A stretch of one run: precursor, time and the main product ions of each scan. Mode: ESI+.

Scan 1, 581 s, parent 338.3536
67.054/0.149, 69.071/0.832, 71.086/0.326, 79.055/0.203, 81.070/0.441, 83.085/1.000, 86.059/0.317, 86.097/0.148, 93.070/0.520, 95.086/0.638, 97.065/0.324, 97.101/0.682, 100.076/0.497, 107.085/0.377, 109.101/0.368, 111.081/0.491, 114.091/0.300, 121.102/0.397, 125.097/0.256, 128.108/0.194, 135.117/0.361, 149.132/0.290

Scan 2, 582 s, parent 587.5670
123.039/0.671, 162.907/0.416, 179.105/1.000, 207.103/0.862, 242.847/0.533, 558.021/0.803, 586.043/0.584

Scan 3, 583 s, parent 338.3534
69.070/0.483, 72.045/0.144, 79.054/0.212, 81.070/0.446, 83.050/0.144, 83.086/1.000, 85.103/0.121, 86.061/0.134, 93.070/0.348, 95.085/0.376, 97.065/0.366, 97.101/0.334, 100.075/0.321, 107.085/0.319, 109.101/0.222, 111.081/0.408, 114.092/0.111, 121.101/0.383, 125.096/0.209, 128.108/0.126, 135.116/0.306, 149.132/0.198

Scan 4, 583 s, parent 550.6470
142.940/0.608, 298.346/1.000

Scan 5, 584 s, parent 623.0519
125.991/0.050, 267.944/0.042, 269.934/0.053, 287.948/0.040, 331.950/0.092, 351.963/0.046, 353.955/0.044, 373.964/0.042, 393.971/0.167, 413.980/0.132, 415.975/0.068, 455.985/0.148, 457.987/0.070, 475.993/0.190, 477.990/0.309, 478.989/0.049, 540.005/1.000, 541.008/0.064, 558.019/0.340, 559.013/0.055

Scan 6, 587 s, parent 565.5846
82.946/0.050, 184.890/0.048, 281.294/0.223, 282.281/1.000, 283.282/0.163, 284.283/0.042, 299.306/0.417, 309.328/0.163, 310.311/0.979, 311.312/0.282, 312.321/0.043, 317.206/0.040, 327.339/0.286, 328.340/0.090, 547.554/0.043

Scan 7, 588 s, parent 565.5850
281.297/0.131, 282.279/0.864, 283.283/0.140, 284.283/0.048, 299.305/0.260, 300.302/0.052, 309.327/0.172, 310.310/1.000, 311.315/0.194, 317.204/0.048, 327.341/0.149

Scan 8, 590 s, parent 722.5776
86.098/0.155, 89.059/0.115, 107.966/0.111, 133.087/0.079, 146.982/0.159, 157.000/0.072, 184.072/0.200, 216.923/0.073, 249.111/0.071, 339.287/0.083, 475.294/0.072, 540.478/1.000, 541.474/0.364, 542.470/0.098, 596.692/0.071, 664.465/0.788, 665.473/0.334, 666.476/0.077, 685.439/0.220, 686.446/0.110

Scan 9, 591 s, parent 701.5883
184.074/1.000, 185.077/0.075, 252.268/0.067, 264.269/0.787, 265.273/0.176, 282.280/0.113, 502.499/0.053, 520.507/0.183, 521.513/0.064, 682.566/0.050

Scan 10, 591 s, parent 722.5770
184.075/0.271, 191.128/0.112, 203.170/0.110, 243.155/0.125, 295.154/0.118, 383.225/0.107, 425.127/0.127, 540.470/1.000, 541.479/0.409, 563.491/0.114, 603.436/0.230, 664.467/0.789, 665.466/0.439, 675.032/0.108, 685.438/0.393, 686.435/0.125

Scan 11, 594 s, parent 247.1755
66.033/0.083, 80.950/0.060, 83.061/0.170, 107.062/0.108, 124.087/1.000, 125.090/0.145, 126.088/0.042, 148.087/0.191

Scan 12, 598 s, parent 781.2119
147.066/0.179, 184.075/0.805, 223.066/0.333, 224.066/0.222, 281.053/0.257, 297.079/0.174, 299.063/0.261, 342.021/0.286, 355.071/1.000, 356.070/0.740, 357.067/0.816, 358.069/0.180, 359.033/0.286, 360.029/0.252, 371.100/0.364, 372.102/0.575, 373.097/0.257, 429.084/0.235, 430.083/0.303, 431.092/0.241, 446.124/0.207, 723.548/0.186

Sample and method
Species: Homo sapiens
Acquired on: maXis
Material: blood serum
Clinical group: inflammatory bowel disease
Project: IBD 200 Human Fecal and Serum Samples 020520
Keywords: human, fecal, IBD
